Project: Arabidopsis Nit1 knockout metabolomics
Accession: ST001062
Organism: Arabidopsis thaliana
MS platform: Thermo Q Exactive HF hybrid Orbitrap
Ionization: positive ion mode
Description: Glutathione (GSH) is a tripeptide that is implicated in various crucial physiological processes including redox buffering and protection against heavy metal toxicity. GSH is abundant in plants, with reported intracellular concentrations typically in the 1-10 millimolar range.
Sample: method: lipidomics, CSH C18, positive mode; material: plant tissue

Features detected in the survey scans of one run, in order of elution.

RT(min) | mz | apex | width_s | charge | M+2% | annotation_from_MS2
9.32 | 899.7111 | 8.4e6 | 4 | 1 | 19 |
9.41 | 149.0235 | 3.5e7 | 8 | - | - | C8H5O3+
9.41 | 301.1414 | 1.1e7 | 11 | - | - |
9.51 | 149.0236 | 3.7e7 | 4 | - | - | C8H5O3+
9.54 | 722.7187 | 4.4e7 | 4 | 1 | 15 | C50H92NO+
9.54 | 149.0235 | 3.6e7 | 5 | - | - | C8H5O3+
9.54 | 687.6815 | 6.6e6 | 4 | 1 | 13 | C50H87+
9.59 | 1016.8447 | 6.2e6 | 4 | 1 | 26 |
9.62 | 149.0235 | 3.2e7 | 2 | - | - | C8H5O3+
9.68 | 149.0236 | 3.6e7 | 4 | - | - | C8H5O3+
9.69 | 870.7561 | 2.2e7 | 3 | 1 | 19 | TG 52:5, C55H96O6 [M+NH4]+
9.69 | 875.7114 | 8.4e6 | 3 | 1 | 22 | C55H96O6 [M+Na]+
9.70 | 896.7716 | 1.2e7 | 4 | 1 | 26 | TG 54:6, C57H98O6 [M+NH4]+
9.75 | 149.0235 | 3.4e7 | 2 | - | - | C8H5O3+
9.79 | 149.0235 | 4.5e7 | 2 | 1 | - | C8H5O3+
9.79 | 922.7872 | 8.4e6 | 4 | 1 | 23 | TG 56:7, C59H100O6 [M+NH4]+
9.84 | 852.7969 | 3.5e7 | 4 | 1 | 21 |
9.86 | 149.0235 | 3.5e7 | 5 | - | - | C8H5O3+
9.89 | 695.5751 | 1.4e7 | 4 | 1 | 13 |
9.89 | 691.6232 | 1.5e7 | 4 | - | - |
9.89 | 396.3712 | 6.8e6 | 4 | 1 | - |
9.91 | 690.6198 | 3.0e7 | 4 | - | - |
9.91 | 395.3678 | 2.1e7 | 4 | - | - |
9.92 | 409.3834 | 5.6e7 | 4 | 1 | 5 | C30H49+
9.92 | 149.0236 | 3.8e7 | 4 | - | - | C8H5O3+
9.93 | 704.6355 | 4.2e7 | 4 | 1 | 14 | C48H82NO2+
9.93 | 709.5906 | 2.0e7 | 4 | 1 | 15 |
10.01 | 149.0236 | 3.6e7 | 4 | 1 | - | C8H5O3+
10.01 | 301.1414 | 9.1e6 | 7 | 1 | 2 |
10.05 | 877.7268 | 6.0e6 | 4 | 1 | 20 |
10.08 | 872.7716 | 1.7e7 | 4 | 1 | 20 |
10.08 | 898.7871 | 1.6e7 | 3 | 1 | 21 | TG 54:5, C57H100O6 [M+NH4]+
10.08 | 834.7138 | 1.3e7 | 3 | 1 | 19 |
10.08 | 149.0236 | 4.6e7 | 5 | 1 | - | C8H5O3+
10.08 | 704.6354 | 1.8e7 | 2 | 1 | 13 | C48H82NO2+
10.08 | 409.3834 | 1.8e7 | 2 | 1 | 5 | C30H49+
10.08 | 709.5907 | 8.1e6 | 3 | 1 | 13 |
10.12 | 423.3989 | 6.1e7 | 3 | 1 | 6 | C31H51+
10.12 | 718.6509 | 4.3e7 | 4 | 1 | 13 | C49H84NO2+
10.12 | 678.6195 | 2.8e7 | 4 | 1 | 14 |
10.12 | 383.3677 | 2.4e7 | 4 | 1 | 4 | C28H47+
10.12 | 723.6061 | 2.1e7 | 3 | 1 | 14 |
10.12 | 683.5749 | 8.6e6 | 4 | 1 | 14 |
10.13 | 149.0235 | 3.7e7 | 2 | - | - | C8H5O3+
10.15 | 924.8025 | 1.8e7 | 4 | 1 | 20 | TG 56:6, C59H102O6 [M+NH4]+
10.19 | 301.1413 | 7.7e6 | 7 | 1 | - |
10.21 | 149.0235 | 4.0e7 | 6 | 1 | 1 | C8H5O3+
10.22 | 790.7812 | 7.7e6 | 4 | 1 | 21 |
10.26 | 149.0235 | 4.0e7 | 2 | - | - | C8H5O3+
10.31 | 692.6354 | 2.5e8 | 3 | 1 | 13 | C47H82NO2+
10.31 | 397.3833 | 1.8e8 | 3 | 1 | 5 |
10.31 | 697.5902 | 4.7e7 | 4 | 1 | 13 |
10.31 | 840.7602 | 1.4e7 | 3 | 1 | 19 |
10.31 | 545.5088 | 7.6e6 | 4 | 1 | 9 |
10.31 | 1000.8499 | 6.0e6 | 3 | 1 | 26 |
10.34 | 149.0235 | 4.7e7 | 4 | 1 | - | C8H5O3+
10.35 | 409.3833 | 6.9e7 | 3 | 1 | 5 | C30H49+
10.35 | 706.6507 | 3.4e7 | 3 | 1 | 12 | C48H84NO2+
10.35 | 395.3677 | 1.8e7 | 4 | - | - |
10.37 | 711.6061 | 1.3e7 | 3 | 1 | 15 |
10.43 | 301.1414 | 8.3e6 | 6 | 1 | 2 |
10.43 | 874.7872 | 6.2e6 | 4 | 1 | 25 |
10.49 | 149.0235 | 4.0e7 | 11 | - | - | C8H5O3+
10.50 | 926.8184 | 2.4e7 | 3 | 1 | 23 | TG 56:5, C59H104O6 [M+NH4]+
10.50 | 409.3833 | 1.8e7 | 3 | 1 | 5 | C30H49+
10.50 | 900.8027 | 1.0e7 | 4 | 1 | 21 |
10.50 | 706.6508 | 9.1e6 | 3 | 1 | 14 | C48H84NO2+
10.50 | 931.7736 | 6.7e6 | 3 | 1 | 24 | C59H104O6 [M+Na]+
10.52 | 720.6666 | 1.6e7 | 4 | 1 | 15 | C49H86NO2+
10.54 | 423.3989 | 3.6e7 | 4 | 1 | 5 | C31H51+
10.54 | 383.3677 | 1.7e7 | 4 | 1 | - | C28H47+
10.54 | 680.6353 | 1.2e7 | 5 | 1 | - |
10.54 | 725.6219 | 9.4e6 | 5 | 1 | 15 | C49H82NaO2+
10.59 | 149.0235 | 3.9e7 | 5 | - | - | C8H5O3+
10.62 | 301.1414 | 8.5e6 | 8 | 1 | - |
10.65 | 545.5089 | 8.5e6 | 8 | 1 | 9 |
10.65 | 842.7762 | 8.4e6 | 5 | 1 | 23 |
10.66 | 149.0236 | 4.4e7 | 5 | - | - | C8H5O3+
10.70 | 149.0235 | 3.9e7 | 3 | - | - | C8H5O3+
10.70 | 699.6060 | 3.0e7 | 3 | 1 | 13 |
10.70 | 397.3833 | 1.6e8 | 4 | 1 | 5 |
10.71 | 694.6510 | 1.3e8 | 4 | 1 | 14 | C47H80O2 [M+NH4]+
10.75 | 149.0235 | 3.8e7 | 2 | - | - | C8H5O3+
10.75 | 880.7917 | 7.5e6 | 3 | 1 | 22 |
10.78 | 149.0236 | 4.0e7 | 2 | - | - | C8H5O3+
10.80 | 902.8185 | 7.9e6 | 5 | 1 | 21 | TG 54:3, C57H104O6 [M+NH4]+
10.84 | 928.8341 | 1.1e7 | 4 | 1 | 23 | TG 56:4, C59H106O6 [M+NH4]+
10.91 | 954.8499 | 7.1e6 | 5 | 1 | 25 | TG 58:5, C61H108O6 [M+NH4]+
10.93 | 149.0236 | 4.8e7 | 9 | 1 | 1 | C8H5O3+
10.95 | 869.8341 | 2.0e7 | 4 | 1 | 18 |
10.95 | 874.7893 | 5.9e6 | 5 | 1 | 18 |
10.96 | 908.8230 | 1.6e7 | 4 | - | - |
10.98 | 909.8264 | 1.1e7 | 4 | - | - |
10.99 | 149.0235 | 4.0e7 | 3 | 1 | - | C8H5O3+
11.02 | 149.0235 | 3.8e7 | 4 | - | - | C8H5O3+
11.04 | 545.5089 | 1.4e7 | 3 | 1 | 9 |
11.04 | 818.7762 | 1.3e7 | 3 | 1 | 19 |
11.04 | 823.7315 | 6.1e6 | 3 | 1 | 20 |
11.10 | 149.0235 | 4.4e7 | 5 | 1 | 1 | C8H5O3+
11.10 | 908.8230 | 8.8e6 | 4 | 1 | 25 |
11.14 | 545.5090 | 9.2e6 | 4 | 1 | 9 |
11.14 | 1020.8757 | 5.5e6 | 5 | 1 | - |
11.14 | 397.3834 | 5.5e6 | 3 | 1 | 5 |
11.16 | 948.8544 | 2.0e7 | 4 | 1 | 27 |
11.18 | 149.0236 | 4.6e7 | 6 | - | - | C8H5O3+
11.18 | 956.8655 | 1.2e7 | 2 | 1 | 24 | TG 58:4, C61H110O6 [M+NH4]+
11.18 | 930.8497 | 1.2e7 | 4 | 1 | 22 |
11.29 | 149.0236 | 3.9e7 | 3 | - | - | C8H5O3+
11.29 | 910.8391 | 1.8e7 | 4 | 1 | 24 |
11.29 | 367.3365 | 1.1e7 | 4 | 1 | 4 |
11.37 | 149.0236 | 4.4e7 | 5 | - | - | C8H5O3+
11.37 | 898.8389 | 1.4e7 | 3 | 1 | 24 |
11.37 | 301.1414 | 1.1e7 | 42 | 1 | - |
11.41 | 910.8388 | 7.1e6 | 4 | 1 | 22 |
11.42 | 149.0236 | 4.6e7 | 3 | - | - | C8H5O3+
11.48 | 976.8863 | 8.3e7 | 4 | 1 | 28 |
11.48 | 981.8414 | 9.1e6 | 4 | 1 | 28 |
11.48 | 681.6347 | 6.7e6 | 3 | 1 | 13 |
11.57 | 149.0236 | 4.2e7 | 5 | - | - | C8H5O3+
11.62 | 886.8388 | 1.0e7 | 4 | 1 | 24 |
11.68 | 369.3522 | 1.0e9 | 4 | 1 | 4 | C27H45+
11.68 | 724.6982 | 3.2e8 | 5 | 1 | 15 | CE 22:1, C49H86O2 [M+NH4]+
11.68 | 1076.0162 | 1.2e7 | 5 | 1 | 39 |
11.68 | 161.1327 | 5.8e6 | 5 | 1 | - | C12H17+
11.69 | 729.6530 | 2.4e7 | 6 | 1 | 13 |
11.71 | 149.0236 | 3.7e7 | 3 | - | - | C8H5O3+
11.73 | 886.8388 | 7.3e6 | 3 | 1 | 25 |
11.74 | 149.0236 | 4.2e7 | 3 | - | - | C8H5O3+
11.74 | 926.8704 | 1.3e7 | 3 | 1 | 25 |
11.77 | 978.9021 | 8.6e7 | 3 | 1 | 27 |
11.77 | 983.8571 | 8.7e6 | 4 | 1 | 27 |
11.77 | 681.6346 | 7.0e6 | 4 | 1 | 15 |
11.80 | 914.8704 | 1.9e7 | 3 | 1 | 24 |
11.85 | 149.0236 | 6.1e7 | 5 | 1 | - | C8H5O3+
11.85 | 301.1415 | 1.2e7 | 6 | 1 | 2 |
11.85 | 966.9021 | 6.0e6 | 3 | 1 | 26 |
11.89 | 1044.9488 | 3.5e7 | 3 | 1 | 32 |
11.94 | 149.0236 | 5.7e7 | 12 | 1 | - | C8H5O3+
11.96 | 980.9173 | 3.0e7 | 3 | 1 | 31 |
11.97 | 954.9018 | 9.8e7 | 3 | 1 | 26 |
11.97 | 681.6346 | 1.2e7 | 3 | 1 | 14 |
11.97 | 959.8569 | 6.5e6 | 3 | 1 | 24 |
11.98 | 916.8857 | 2.4e7 | 3 | 1 | 23 |
12.02 | 1046.9646 | 5.6e7 | 2 | 1 | 32 |
12.07 | 149.0235 | 5.9e7 | 3 | - | - | C8H5O3+
12.09 | 892.8857 | 2.1e7 | 2 | 1 | 22 |
12.09 | 982.9330 | 2.1e7 | 2 | 1 | - |
12.09 | 1008.9486 | 1.4e7 | 2 | 1 | 28 |
12.09 | 942.9015 | 1.4e7 | 2 | 1 | 27 |
12.09 | 918.9014 | 7.2e6 | 2 | 1 | 26 |
12.10 | 1165.8271 | 9.5e6 | 2 | 2 | - |
12.11 | 1048.9801 | 1.1e7 | 3 | 1 | 35 |
12.12 | 149.0236 | 5.5e7 | 2 | - | - | C8H5O3+
12.12 | 1022.9645 | 3.6e7 | 3 | 1 | 31 |
12.12 | 984.9484 | 1.3e7 | 2 | 1 | 30 |
12.15 | 149.0236 | 6.9e7 | 2 | - | - | C8H5O3+
12.17 | 970.9330 | 8.2e6 | 2 | 1 | 31 |
12.17 | 1010.9646 | 6.6e6 | 3 | 1 | 33 |
12.20 | 149.0236 | 6.4e7 | 3 | 1 | - | C8H5O3+
12.20 | 960.9486 | 1.3e7 | 2 | 1 | 28 |
12.20 | 1050.9959 | 9.6e6 | 2 | 1 | 36 |
12.23 | 998.9646 | 6.6e6 | 2 | 1 | 36 |
12.25 | 149.0236 | 6.5e7 | 5 | - | - | C8H5O3+
12.32 | 149.0235 | 7.0e7 | 6 | - | - | C8H5O3+
12.32 | 366.2644 | 1.1e7 | 43 | 1 | - | C21H36NO4+
12.34 | 1095.0582 | 7.6e6 | 2 | 1 | 41 |
12.36 | 369.3520 | 7.7e7 | 2 | 1 | 4 | C27H45+
12.36 | 1045.0057 | 2.4e7 | 2 | 1 | 27 |
12.36 | 1027.9797 | 5.7e6 | 2 | 1 | 28 |
12.45 | 158.0273 | 1.5e7 | 54 | 1 | 5 |
12.47 | 149.0235 | 7.4e7 | 6 | 1 | - | C8H5O3+
12.47 | 205.0863 | 1.9e7 | 59 | - | - | C12H13O3+
12.49 | 149.0236 | 8.1e7 | 3 | - | - | C8H5O3+
12.54 | 279.1595 | 1.2e8 | 59 | 1 | 2 |
12.54 | 391.2848 | 2.0e7 | 43 | 1 | - |
12.57 | 150.0268 | 6.7e6 | 3 | - | - |
12.61 | 150.0269 | 6.8e6 | 3 | - | - |
12.68 | 130.1592 | 5.5e7 | 60 | 1 | - | C8H20N+
12.69 | 301.1414 | 2.0e7 | 5 | 1 | 2 |
12.69 | 228.1053 | 7.7e6 | 22 | 1 | - | C11H18NO2S+
12.70 | 226.9518 | 7.6e6 | 3 | 1 | - |
12.71 | 186.0584 | 4.0e7 | 4 | 1 | 4 |
